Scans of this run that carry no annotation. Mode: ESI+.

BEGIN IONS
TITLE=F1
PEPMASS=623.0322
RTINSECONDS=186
269.9223 4
287.9336 4
289.9308 5
290.9148 4
331.9433 11
351.9507 8
353.9469 4
373.9550 4
393.9620 19
413.9714 11
415.9663 13
455.9828 17
457.9784 5
475.9885 20
477.9849 35
540.0046 86
541.0070 9
558.0146 28
623.0323 100
END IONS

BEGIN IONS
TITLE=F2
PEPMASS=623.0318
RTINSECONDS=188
289.9301 7
290.9138 5
331.9425 10
351.9500 7
353.9484 4
393.9629 19
395.9583 4
413.9700 13
415.9649 12
455.9824 17
457.9771 5
475.9892 20
477.9860 32
540.0037 93
541.0053 9
558.0149 29
559.0175 4
623.0321 100
END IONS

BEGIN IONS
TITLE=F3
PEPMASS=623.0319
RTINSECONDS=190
269.9218 4
287.9333 4
289.9303 6
331.9422 12
333.9399 4
351.9498 8
393.9630 18
395.9606 4
413.9698 13
415.9656 12
455.9824 18
457.9789 5
475.9895 22
477.9849 33
478.9845 4
540.0038 91
541.0070 11
558.0135 29
623.0320 100
END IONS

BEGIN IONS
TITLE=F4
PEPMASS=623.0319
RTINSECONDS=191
269.9234 4
289.9302 6
290.9153 4
331.9428 11
351.9496 7
393.9636 22
413.9708 12
415.9657 11
455.9833 18
457.9784 5
475.9896 20
477.9855 34
540.0044 89
541.0062 10
558.0153 27
623.0321 100
END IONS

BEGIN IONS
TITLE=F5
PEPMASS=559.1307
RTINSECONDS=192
206.9507 2
228.9756 2
279.1398 2
288.9186 2
452.8443 2
453.2416 3
559.1301 100
END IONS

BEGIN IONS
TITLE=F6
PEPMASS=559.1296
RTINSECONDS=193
220.9168 5
559.1306 100
END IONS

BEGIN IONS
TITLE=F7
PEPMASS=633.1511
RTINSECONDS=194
226.9320 3
458.8622 3
542.3760 4
622.0262 3
631.1717 3
633.1498 100
END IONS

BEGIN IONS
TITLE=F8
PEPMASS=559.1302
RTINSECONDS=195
239.9131 2
360.8701 2
508.2322 3
559.1277 100
END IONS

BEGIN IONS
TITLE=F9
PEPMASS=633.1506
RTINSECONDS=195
521.0546 3
544.9124 3
633.1511 100
END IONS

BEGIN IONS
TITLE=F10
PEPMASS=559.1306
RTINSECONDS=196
212.0761 3
227.9799 3
559.1298 100
END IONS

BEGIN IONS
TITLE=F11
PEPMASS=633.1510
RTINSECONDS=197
99.9558 4
385.0591 3
519.9863 3
602.0131 3
633.1488 100
END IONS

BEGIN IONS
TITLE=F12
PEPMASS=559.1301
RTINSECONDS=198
154.1346 3
174.0894 9
182.1111 3
212.1178 5
242.0048 3
244.0003 11
263.1607 3
331.1975 4
415.9756 3
419.1726 3
498.2413 3
526.2054 3
530.3329 3
559.1294 100
END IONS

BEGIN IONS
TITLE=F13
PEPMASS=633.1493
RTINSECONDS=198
174.0921 4
494.9026 3
495.0937 3
511.4119 3
622.0310 3
631.1701 6
633.1520 100
END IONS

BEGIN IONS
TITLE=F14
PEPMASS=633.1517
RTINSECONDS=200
144.0533 3
236.9109 3
631.1660 3
633.1505 100
END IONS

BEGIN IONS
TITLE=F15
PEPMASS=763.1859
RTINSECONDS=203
140.0406 11
149.0206 9
299.0514 13
301.0475 5
357.0624 6
360.0190 5
417.0305 8
622.0225 7
696.9978 6
705.9694 5
763.1797 100
END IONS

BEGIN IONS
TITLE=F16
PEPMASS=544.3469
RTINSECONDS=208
82.9878 1
100.0797 1
109.0330 1
109.0697 1
137.0337 3
144.0741 2
147.0927 2
161.1105 1
162.0929 1
218.1186 1
231.1501 1
236.1311 19
237.1332 3
245.1374 1
245.9915 1
249.1693 2
277.1648 4
313.1929 1
494.3021 3
512.3184 46
513.3227 15
514.3207 1
526.3354 1
544.3443 100
END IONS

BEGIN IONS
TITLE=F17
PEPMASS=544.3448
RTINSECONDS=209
100.0813 2
108.9965 2
111.0141 2
137.0334 14
144.0751 3
175.1259 1
188.9080 2
205.0281 2
231.1549 2
236.1321 11
249.1713 2
277.1716 4
322.8898 2
478.5486 1
512.3196 36
513.3200 10
514.3224 3
542.3342 2
544.3458 100
END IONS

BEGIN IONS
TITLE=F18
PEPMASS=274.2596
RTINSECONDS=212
84.9256 4
88.0421 9
91.0189 3
99.9546 4
102.0611 4
106.0549 11
108.0555 2
121.0726 3
174.8754 3
188.9374 3
194.9316 2
206.9593 3
210.9290 3
230.2329 5
256.2470 13
257.2506 3
274.2608 100
END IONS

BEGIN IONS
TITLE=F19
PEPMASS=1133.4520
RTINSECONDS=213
181.1143 5
209.1079 42
210.1150 6
212.1198 10
241.9980 9
243.9988 6
337.2148 5
365.2701 5
478.1301 46
479.1283 15
480.1313 33
481.1379 7
622.0361 6
699.2592 5
828.3585 7
931.6115 6
1035.3953 6
1035.4725 73
1036.4788 43
1037.4849 100
1038.4883 53
1039.4979 8
1054.4980 11
1055.4940 14
END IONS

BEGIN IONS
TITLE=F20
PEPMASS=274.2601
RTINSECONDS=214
84.9252 4
88.0420 8
106.0562 3
132.9024 2
140.8896 3
178.9145 2
194.9334 3
212.2207 4
228.9410 3
230.2308 2
256.2480 21
257.2459 2
274.2596 100
END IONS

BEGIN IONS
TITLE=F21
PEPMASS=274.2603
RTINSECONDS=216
70.0303 4
84.9266 8
88.0417 14
102.0591 3
106.0557 10
116.0424 3
150.8717 2
158.9036 3
174.9486 2
186.8997 2
194.9300 5
226.9345 2
228.9416 2
230.9370 2
248.9472 2
256.2507 11
257.2191 2
272.2431 6
274.2596 100
END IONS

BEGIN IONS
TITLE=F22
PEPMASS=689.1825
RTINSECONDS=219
130.9765 1
285.9980 2
301.0464 2
355.0659 3
359.0204 3
360.0219 2
362.0154 1
431.0795 2
472.8625 2
499.1651 4
512.3944 1
542.1503 8
543.1545 15
544.1700 6
554.1446 15
555.1517 8
556.1597 5
557.1689 4
571.1476 3
574.1338 2
587.1432 2
598.1453 3
599.1433 2
600.1408 2
602.0287 2
602.1809 2
603.1827 3
615.1422 23
616.1486 13
617.1464 4
622.0321 4
629.1602 2
630.1653 17
631.1702 7
633.1749 2
689.1810 100
END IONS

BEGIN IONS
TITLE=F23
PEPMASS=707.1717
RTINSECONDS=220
206.0058 5
540.0089 7
557.1359 5
602.0225 11
622.0333 8
644.0129 34
685.9749 6
707.1714 100
END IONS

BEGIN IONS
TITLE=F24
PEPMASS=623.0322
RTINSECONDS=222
269.9219 4
289.9308 6
290.9136 4
291.9265 4
329.9486 4
331.9427 10
333.9370 4
351.9505 7
373.9573 4
393.9631 20
413.9702 12
415.9653 12
455.9823 17
457.9799 6
475.9897 20
477.9852 32
540.0043 92
541.0059 8
558.0146 26
623.0316 100
END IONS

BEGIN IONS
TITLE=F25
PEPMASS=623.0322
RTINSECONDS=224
274.9184 4
289.9307 6
331.9432 11
351.9506 8
353.9473 4
373.9548 4
393.9637 19
395.9592 4
413.9709 15
415.9669 11
455.9829 19
457.9804 5
475.9893 22
477.9855 35
540.0039 89
541.0057 11
558.0150 27
623.0313 100
END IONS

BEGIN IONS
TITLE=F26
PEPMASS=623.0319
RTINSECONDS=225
289.9307 6
329.9480 4
331.9438 9
351.9494 8
353.9447 4
373.9544 4
393.9639 18
413.9702 12
415.9654 11
455.9832 15
457.9804 6
475.9890 19
477.9851 29
540.0036 85
541.0063 8
558.0149 28
623.0319 100
END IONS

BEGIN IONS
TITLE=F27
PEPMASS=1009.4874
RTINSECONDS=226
129.0738 5
153.1130 10
179.0907 5
181.1121 42
182.1114 5
209.1087 100
210.1143 17
242.0021 30
243.9962 36
245.0011 8
285.1690 5
337.2156 5
387.0872 6
395.2607 16
478.1295 93
479.1320 28
480.1270 97
481.1303 33
512.3428 5
608.2279 14
638.2714 5
678.2562 7
788.3262 10
806.3498 5
808.3463 6
872.3952 8
873.4142 7
874.3954 11
875.4001 7
876.4168 5
989.4803 77
990.4780 53
991.4734 70
992.4778 45
993.4885 10
1009.4871 10
END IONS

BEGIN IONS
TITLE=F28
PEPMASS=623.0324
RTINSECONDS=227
269.9228 4
287.9359 5
289.9301 6
331.9434 10
333.9379 4
351.9507 7
393.9631 21
413.9701 13
415.9665 10
455.9825 17
457.9777 4
475.9894 21
477.9855 33
540.0040 94
541.0062 9
558.0153 32
623.0317 100
END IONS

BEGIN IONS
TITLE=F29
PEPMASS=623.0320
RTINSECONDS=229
269.9231 4
289.9292 5
290.9151 4
331.9426 9
333.9378 4
351.9502 6
393.9628 18
413.9708 12
415.9662 9
455.9829 16
457.9797 6
475.9893 18
477.9848 30
540.0037 84
541.0061 10
558.0154 26
623.0319 100
END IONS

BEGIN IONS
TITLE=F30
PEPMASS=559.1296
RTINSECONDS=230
124.9708 3
184.0492 15
288.9145 3
376.8957 3
396.8951 3
538.2274 3
550.3645 6
556.3865 5
559.1284 100
END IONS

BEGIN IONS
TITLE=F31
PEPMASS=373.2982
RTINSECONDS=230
70.0287 25
73.0115 16
109.0701 6
115.0574 100
116.0418 31
119.0560 7
143.0585 7
229.9020 7
240.2162 6
243.9203 10
244.9217 6
254.9139 7
266.9833 8
284.9959 19
288.0188 6
290.9147 6
291.2674 7
297.9782 10
299.0521 9
308.9857 6
309.9368 7
331.9488 13
338.2492 7
355.0614 8
355.2911 8
355.9384 6
356.2769 12
371.1762 11
373.2982 13
END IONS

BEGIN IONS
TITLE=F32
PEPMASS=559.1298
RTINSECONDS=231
184.0527 15
386.0607 3
501.2127 3
556.3663 2
559.1296 100
END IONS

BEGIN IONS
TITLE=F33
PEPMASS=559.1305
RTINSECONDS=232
118.0203 3
149.9935 3
184.0516 9
402.2350 5
502.1966 3
503.5998 3
559.1278 100
END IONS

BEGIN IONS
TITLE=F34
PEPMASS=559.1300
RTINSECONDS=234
86.0639 3
104.0745 3
173.1132 3
184.0531 22
185.0548 3
253.1337 3
258.0954 9
272.1450 3
296.8834 3
305.1553 4
317.1504 4
327.1463 3
356.0641 3
389.1852 3
415.1083 3
501.6049 4
540.0090 3
542.3221 5
551.3907 3
559.1282 100
END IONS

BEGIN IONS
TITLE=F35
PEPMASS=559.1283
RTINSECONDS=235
104.0762 8
124.9719 3
184.0509 20
271.1399 3
273.1264 3
308.8650 3
356.8426 3
522.2201 2
542.3165 3
550.3765 3
551.3741 2
556.3705 2
557.2975 2
559.1294 100
END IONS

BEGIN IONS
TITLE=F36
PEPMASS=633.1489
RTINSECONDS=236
168.0786 4
522.6961 5
631.1714 3
633.1489 100
END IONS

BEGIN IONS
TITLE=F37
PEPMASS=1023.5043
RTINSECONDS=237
86.0622 5
129.0735 5
153.1136 8
181.1114 42
182.1157 5
209.1096 87
210.1127 11
212.1205 9
242.0016 36
243.9995 27
355.0872 4
377.2457 4
395.2575 11
396.2611 4
401.1036 5
478.1291 100
479.1338 22
480.1283 88
481.1301 19
482.1331 4
667.2714 4
689.2618 4
795.3701 6
820.3633 5
822.3602 5
872.3972 9
873.4086 6
874.3937 8
875.3907 4
1003.4935 83
1004.4938 52
1005.4933 95
1006.4949 50
1007.4972 14
1021.5002 6
1023.5032 7
END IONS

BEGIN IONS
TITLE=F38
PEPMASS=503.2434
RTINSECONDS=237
84.0477 10
86.0613 32
129.0749 20
136.0866 12
152.1181 5
153.1131 8
156.1137 31
157.1191 6
163.0767 7
181.1111 30
182.1155 6
184.1126 12
200.1451 26
209.1102 23
212.1220 10
222.1051 5
230.1353 10
240.1205 9
242.0014 94
242.9996 5
243.9988 100
244.9984 5
309.2110 7
325.2113 8
353.0764 5
353.7377 8
354.2351 6
355.0788 5
388.6559 5
395.2628 11
403.0858 5
420.2564 7
488.7444 6
489.2483 10
489.7527 6
501.1401 5
END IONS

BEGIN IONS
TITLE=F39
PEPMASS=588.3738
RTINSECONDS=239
104.0761 33
132.0752 9
184.0512 14
205.0708 4
407.2427 5
553.2518 4
558.0202 15
586.0667 5
588.3737 100
END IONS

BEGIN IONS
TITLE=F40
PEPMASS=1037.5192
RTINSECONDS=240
98.0652 5
143.0925 7
153.1134 9
181.1121 20
182.1141 4
209.1094 32
210.1151 5
226.1358 11
226.9314 3
242.0002 15
244.0010 7
244.1457 4
267.1546 3
339.2245 4
403.1013 3
409.2726 15
410.2766 3
478.1285 34
479.1310 8
480.1276 39
481.1304 8
482.1313 3
608.2532 3
617.4011 7
748.4971 2
809.3748 5
811.3838 4
834.3792 6
1017.5096 98
1018.5128 53
1019.5077 100
1020.5106 50
1021.5103 16
1022.5140 3
1035.5200 31
1037.5139 22
END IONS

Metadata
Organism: Rivulariaceae (cyanobacteria)
Acquired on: maXis
Sample: method: C18 reversed phase LC-MS/MS, maXis Q-TOF, ESI
Study: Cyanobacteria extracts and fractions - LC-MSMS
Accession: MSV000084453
